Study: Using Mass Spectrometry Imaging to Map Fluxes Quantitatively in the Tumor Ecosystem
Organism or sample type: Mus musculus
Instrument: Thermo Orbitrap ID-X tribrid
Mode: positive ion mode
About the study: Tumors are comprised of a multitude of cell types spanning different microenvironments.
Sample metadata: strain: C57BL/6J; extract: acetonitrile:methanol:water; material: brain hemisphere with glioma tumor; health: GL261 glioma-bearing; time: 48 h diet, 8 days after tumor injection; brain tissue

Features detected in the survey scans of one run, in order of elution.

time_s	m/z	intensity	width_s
421	278.143	1.2e4	7
421	277.139	1.2e4	9
421	612.102	1.1e4	7
421	95.060	1.1e4	19
421	209.103	1.0e4	8
421	131.118	9.3e3	51
421	611.099	7.9e3	7
421	788.616	6.4e3	26
421	208.100	5.3e3	7
421	96.044	5.3e3	22
423	88.111	3.1e4	17
423	210.107	2.4e4	11
423	80.049	2.3e4	36
423	734.570	2.0e4	61
423	140.056	1.7e4	8
423	371.036	1.6e4	6
423	336.140	1.4e4	9
423	211.110	1.2e4	9
423	145.134	9.6e3	64
423	100.076	6.1e3	28
423	160.097	5.7e3	31
423	262.139	4.8e3	8
423	235.913	3.9e3	24
423	262.103	3.8e3	11
425	354.071	7.4e4	11
425	134.063	4.1e4	32
425	137.045	3.5e4	13
425	355.074	3.0e4	11
425	356.078	2.8e4	11
425	110.070	2.6e4	11
425	357.081	2.1e4	11
425	353.068	1.8e4	9
425	352.065	1.6e4	9
425	164.008	1.4e4	9
425	615.155	1.3e4	11
425	141.059	1.2e4	9
425	241.031	6.2e3	7
425	199.180	5.8e3	28
425	235.092	5.6e3	11
427	241.129	6.8e4	11
427	156.075	4.6e4	7
427	93.045	2.2e4	11
427	490.074	1.8e4	7
427	244.140	1.5e4	9
427	495.090	1.2e4	9
427	145.078	9.8e3	7
427	194.103	8.8e3	11
427	138.055	7.7e3	19
427	227.132	6.2e3	7
427	179.096	5.9e3	7
427	186.080	4.5e3	24
429	336.894	4.5e4	18
429	379.936	3.9e4	20
429	136.062	3.5e4	17
429	245.143	2.7e4	11
429	130.159	2.0e4	31
429	223.119	1.9e4	11
429	599.836	8.3e3	15
429	600.922	8.0e3	11
429	106.053	7.8e3	31
429	435.957	7.4e3	7
429	481.885	7.3e3	13
429	195.123	5.8e3	76
429	180.100	5.0e3	13
429	163.133	4.8e3	35
431	459.903	6.3e4	13
431	416.861	4.7e4	13
431	164.008	3.6e4	15
431	502.945	3.1e4	13
431	105.045	2.8e4	123
431	424.065	1.8e4	11
431	240.003	1.5e4	11
431	337.980	1.4e4	9
431	123.964	1.2e4	37
431	557.880	1.2e4	9
431	305.027	1.2e4	17
431	428.025	1.1e4	7
431	545.987	8.3e3	9
431	116.011	8.3e3	9
431	120.966	6.8e3	17
431	133.063	5.9e3	48
431	531.864	4.7e3	7
432	232.129	8.0e4	11
432	435.060	7.1e4	11
432	432.050	5.3e4	11
432	431.047	4.6e4	9
432	436.063	4.6e4	11
432	569.056	3.2e4	11
432	437.067	2.6e4	11
432	247.129	1.7e4	9
432	239.153	1.6e4	11
432	574.073	1.5e4	11
432	203.085	1.4e4	28
432	240.156	1.4e4	11
432	241.159	1.4e4	11
432	215.103	1.2e4	13
432	251.142	1.2e4	11
432	238.149	1.1e4	11
432	384.150	1.1e4	11
432	575.076	9.1e3	7
432	514.838	8.8e3	11
432	381.022	8.3e3	9
432	438.842	8.3e3	15
432	250.139	7.4e3	7
432	241.155	6.3e3	35
432	282.118	6.3e3	11
432	236.143	6.1e3	9
432	576.079	6.0e3	9
432	172.072	5.5e3	11
432	639.124	4.5e3	11
432	576.976	3.7e3	7
432	556.793	3.3e3	11
434	121.966	3.1e4	131
434	147.120	2.3e4	7
434	89.060	7.8e3	40
434	450.019	6.6e3	11
434	188.070	6.4e3	61
434	465.078	5.9e3	11
434	206.154	5.8e3	98
434	221.077	4.8e3	9
434	90.021	4.7e3	68
434	248.087	4.5e3	13
434	698.899	4.4e3	7
436	338.084	2.3e4	11
436	198.095	1.5e4	11
436	335.074	1.4e4	13
436	331.083	1.4e4	22
436	91.057	1.1e4	22
436	102.045	9.2e3	13
436	115.061	7.0e3	16
436	74.096	7.0e3	26
436	261.985	5.9e3	17
436	519.869	5.9e3	15
436	116.064	5.3e3	9
436	455.035	3.9e3	9
438	112.051	3.3e4	24
438	150.086	3.2e4	13
438	299.970	2.6e4	24
438	80.049	2.3e4	15
438	87.044	1.7e4	16
438	107.081	1.4e4	7
438	106.077	1.4e4	20
438	401.918	1.2e4	16
438	422.979	1.2e4	18
438	358.876	8.4e3	22
438	427.378	6.3e3	30
438	271.105	3.9e3	18
438	246.156	2.9e3	11
440	147.121	6.5e4	11
440	146.116	1.8e4	18
440	190.107	1.8e4	30
440	279.047	8.1e3	7
440	102.055	7.9e3	24
440	439.903	6.6e3	16
440	293.084	6.1e3	7
440	85.048	4.6e3	13
440	476.827	4.5e3	18
440	313.102	4.3e3	43
442	198.097	8.0e4	9
442	98.984	5.6e4	11
442	338.076	5.1e4	11
442	89.051	4.0e4	13
442	104.037	2.4e4	125
442	153.077	2.4e4	11
442	315.114	2.0e4	22
442	93.045	1.8e4	9
442	236.123	1.1e4	13
442	278.910	7.8e3	15
442	220.004	7.8e3	24
442	233.109	7.5e3	9
442	396.861	7.2e3	16
442	214.099	5.8e3	28
442	179.048	4.7e3	19
442	359.937	4.4e3	9
442	789.619	4.3e3	16
442	338.876	3.0e3	15
443	312.105	3.9e4	22
443	341.086	3.7e4	9
443	135.067	3.6e4	26
443	133.060	2.9e4	15
443	447.167	2.5e4	9
443	132.057	2.5e4	20
443	216.087	2.4e4	11
443	446.164	2.1e4	9
443	170.092	2.0e4	22
443	444.157	1.9e4	9
443	445.161	1.9e4	11
443	237.127	1.9e4	13
443	256.928	1.8e4	13
443	149.083	1.7e4	28
443	442.150	1.7e4	11
443	267.057	1.4e4	9
443	176.961	1.3e4	13
443	107.081	1.2e4	11
443	209.073	1.2e4	9
443	120.066	1.2e4	30
443	125.000	1.1e4	7
443	150.067	1.1e4	13
443	249.046	1.1e4	9
443	88.058	1.0e4	22
443	88.047	9.7e3	13
443	408.076	9.4e3	9
443	86.051	9.1e3	13
443	148.080	8.9e3	36
443	219.026	7.7e3	13
443	449.174	7.7e3	7
443	89.070	7.5e3	17
443	440.144	7.3e3	7
443	286.029	7.2e3	7
443	353.087	6.7e3	18
443	261.037	6.5e3	9
443	104.107	6.0e3	22
443	198.953	5.9e3	11
443	204.117	5.1e3	7
443	138.058	4.5e3	9
443	239.134	4.5e3	17
443	240.136	4.4e3	7
443	241.140	4.2e3	9
443	220.100	3.7e3	7
445	262.051	6.3e4	32
445	383.116	5.7e4	13
445	308.091	3.4e4	20
445	289.039	2.1e4	9
445	158.154	2.0e4	46
445	151.071	2.0e4	18
445	203.050	1.6e4	13
445	731.606	1.6e4	19
445	148.060	1.5e4	19
445	443.154	1.3e4	9
445	441.147	1.1e4	9
445	283.019	9.6e3	9
445	735.573	9.0e3	24
445	389.136	8.0e3	7
445	321.952	7.9e3	19
445	316.895	7.8e3	17
445	84.044	5.9e3	28
445	316.904	5.6e3	22
445	365.010	5.1e3	7
445	157.074	4.8e3	24
445	125.071	4.7e3	47
445	254.939	3.9e3	13
445	666.586	3.6e3	13
447	455.095	2.6e4	9
447	456.098	2.1e4	11
447	332.086	2.0e4	22
447	454.091	1.9e4	9
447	562.155	1.9e4	11
447	333.089	1.1e4	11
447	124.087	1.0e4	28
447	142.948	7.4e3	11
447	762.599	6.8e3	26
447	395.152	6.6e3	9
447	588.087	6.6e3	7
447	277.053	6.2e3	11
447	199.180	5.9e3	9
447	172.116	5.6e3	65
447	380.858	5.0e3	17
447	284.080	4.8e3	13
447	159.113	3.8e3	28
447	263.050	3.5e3	11
447	182.190	3.1e3	26
447	312.099	3.1e3	11
449	346.041	1.7e4	11
449	453.088	1.4e4	11
449	330.079	1.2e4	9
449	121.086	1.1e4	36
449	452.084	1.0e4	11
449	285.121	8.3e3	13
449	469.050	7.7e3	8
449	87.054	7.2e3	17
449	329.076	6.6e3	22
449	99.055	4.9e3	60
449	110.060	3.9e3	72
449	356.887	3.4e3	11
451	123.055	4.8e4	135
451	127.073	4.0e4	146
451	80.049	2.4e4	40
451	133.060	2.3e4	13
451	138.091	2.2e4	34
451	93.045	2.2e4	9
451	144.102	2.1e4	6
451	190.107	1.9e4	19
451	132.057	1.8e4	13
451	130.159	1.8e4	13
451	108.084	1.6e4	13
451	95.060	1.2e4	38
451	114.091	1.2e4	33
451	132.102	9.7e3	43
451	408.175	9.5e3	12
451	300.892	9.2e3	13
451	100.076	7.4e3	19
451	74.096	7.4e3	24
451	276.144	6.0e3	60
451	115.087	6.0e3	22
451	338.886	5.6e3	15
451	139.050	5.4e3	94
451	522.203	4.5e3	19
451	276.930	4.3e3	12
451	461.885	3.8e3	13
451	105.954	3.3e3	26
451	98.060	3.2e3	26
453	399.145	3.9e4	13
453	404.161	3.0e4	11
453	202.180	2.2e4	159
453	405.165	1.8e4	13
453	406.168	1.4e4	13
453	220.925	1.2e4	13
453	84.081	1.0e4	10
453	142.948	1.0e4	10
453	86.060	9.4e3	17
453	262.140	7.2e3	15
453	402.155	6.7e3	10
453	164.930	6.0e3	8
453	304.161	5.9e3	13
453	106.086	5.6e3	56
453	206.055	3.1e3	19
453	193.133	2.8e3	12
455	245.027	1.7e4	12
455	407.171	1.1e4	15
455	403.158	8.8e3	13
455	226.029	7.2e3	12
455	221.012	5.5e3	10
455	235.913	4.1e3	11
455	280.060	3.9e3	12
457	223.075	5.8e4	13
457	224.078	1.9e4	13
457	278.994	1.8e4	12
457	225.081	1.4e4	13
457	245.057	1.1e4	10
457	311.074	1.0e4	12
457	282.004	9.3e3	12
457	255.131	8.1e3	8
457	151.070	8.0e3	12
457	88.022	7.7e3	10
457	279.998	7.7e3	13
457	89.060	5.9e3	21
457	320.053	5.8e3	10
457	248.067	4.6e3	8
458	226.085	2.5e4	13
458	233.145	1.4e4	13
458	276.155	1.0e4	13
458	595.065	7.6e3	10
458	134.027	7.6e3	10
458	219.134	7.3e3	10
458	280.990	7.0e3	12
458	103.075	6.9e3	12
458	106.053	6.4e3	26
458	602.088	5.2e3	8
458	601.085	3.9e3	10
460	405.010	8.2e4	12
460	152.056	6.4e4	6
460	413.036	3.8e4	12
460	412.033	3.6e4	10
460	411.030	3.0e4	10
460	414.040	2.5e4	12
460	590.109	2.3e4	10
460	596.129	1.7e4	12
460	410.026	1.5e4	12
460	595.126	1.4e4	12
460	597.133	1.3e4	8
460	594.123	1.3e4	12
460	598.136	1.1e4	12
460	409.023	1.0e4	8
460	593.119	9.8e3	10
460	144.100	9.3e3	6
460	587.099	8.2e3	10
460	588.102	7.6e3	10
460	422.036	7.4e3	15
460	226.180	7.0e3	71
460	589.106	6.9e3	8
460	281.001	4.2e3	10
460	132.066	3.3e3	49
460	75.010	2.8e3	15
462	144.980	2.4e4	21
462	294.140	2.2e4	10
462	293.137	1.6e4	10
462	155.067	1.3e4	8
462	88.076	9.6e3	43
462	369.073	8.8e3	10
462	291.130	8.5e3	10
462	390.061	8.3e3	12
462	292.133	7.8e3	10
462	131.118	6.8e3	25
462	125.107	5.4e3	58
462	340.028	5.1e3	33
462	408.020	5.0e3	12
462	189.123	4.5e3	53
462	173.081	2.8e3	19
464	386.047	6.8e4	13
464	368.079	6.7e4	13
464	372.092	6.4e4	11
464	367.075	5.2e4	11
464	373.095	3.7e4	11
464	295.143	2.1e4	10
464	727.123	1.7e4	10
464	732.140	1.4e4	10
464	442.043	1.4e4	13
464	393.071	1.2e4	17
464	114.091	9.7e3	13
464	156.070	8.4e3	11
